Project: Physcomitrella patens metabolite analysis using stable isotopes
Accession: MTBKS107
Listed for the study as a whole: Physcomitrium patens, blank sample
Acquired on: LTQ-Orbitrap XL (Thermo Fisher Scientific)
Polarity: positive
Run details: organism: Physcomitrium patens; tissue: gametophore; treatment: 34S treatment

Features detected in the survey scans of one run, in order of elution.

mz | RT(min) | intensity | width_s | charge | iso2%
170.667 | 15.51 | 3.5e5 | 14 | - | -
170.186 | 15.51 | 3.4e5 | 14 | 2 | -
170.133 | 15.51 | 3.3e5 | 15 | - | -
957.368 | 15.51 | 3.3e5 | 8 | 1 | -
170.131 | 15.51 | 3.2e5 | 17 | 3 | -
339.289 | 15.51 | 3.0e5 | 14 | 1 | -
170.653 | 15.51 | 2.9e5 | 12 | - | -
170.134 | 15.51 | 2.7e5 | 14 | - | -
379.124 | 15.51 | 2.7e5 | 14 | - | -
170.655 | 15.51 | 2.3e5 | 9 | - | -
198.364 | 15.51 | 2.1e5 | 14 | - | -
460.218 | 15.51 | 1.7e5 | 8 | - | -
578.422 | 15.51 | 1.6e5 | 14 | - | -
170.221 | 15.51 | 1.4e5 | 12 | - | -
578.314 | 15.51 | 1.4e5 | 9 | - | -
578.400 | 15.51 | 1.4e5 | 11 | - | -
170.140 | 15.54 | 4.5e5 | 17 | 2 | -
570.332 | 15.54 | 1.7e5 | 8 | - | -
361.113 | 15.54 | 1.6e5 | 11 | - | -
339.257 | 15.54 | 1.6e5 | 12 | - | -
339.367 | 15.54 | 1.4e5 | 18 | - | -
578.366 | 15.54 | 1.3e5 | 15 | - | -
342.215 | 15.59 | 8.7e5 | 9 | 2 | -
418.080 | 15.61 | 6.6e5 | 18 | 1 | 104
221.092 | 15.61 | 6.1e5 | 21 | 1 | -
288.171 | 15.61 | 4.0e5 | 8 | - | -
357.238 | 15.61 | 3.0e5 | 6 | - | -
505.214 | 15.61 | 2.0e5 | 9 | 1 | -
393.213 | 15.61 | 2.0e5 | 12 | - | -
196.150 | 15.61 | 1.8e5 | 8 | 2 | -
335.207 | 15.64 | 6.7e5 | 8 | 2 | -
195.145 | 15.64 | 4.4e5 | 6 | - | -
196.157 | 15.64 | 4.2e5 | 8 | 2 | -
610.224 | 15.64 | 4.1e5 | 24 | - | -
417.213 | 15.64 | 3.7e5 | 6 | 2 | -
195.141 | 15.64 | 3.3e5 | 6 | - | -
242.085 | 15.64 | 2.8e5 | 9 | - | -
244.080 | 15.64 | 1.9e5 | 9 | - | -
281.123 | 15.64 | 1.9e5 | 8 | - | -
445.134 | 15.64 | 1.8e5 | 21 | - | -
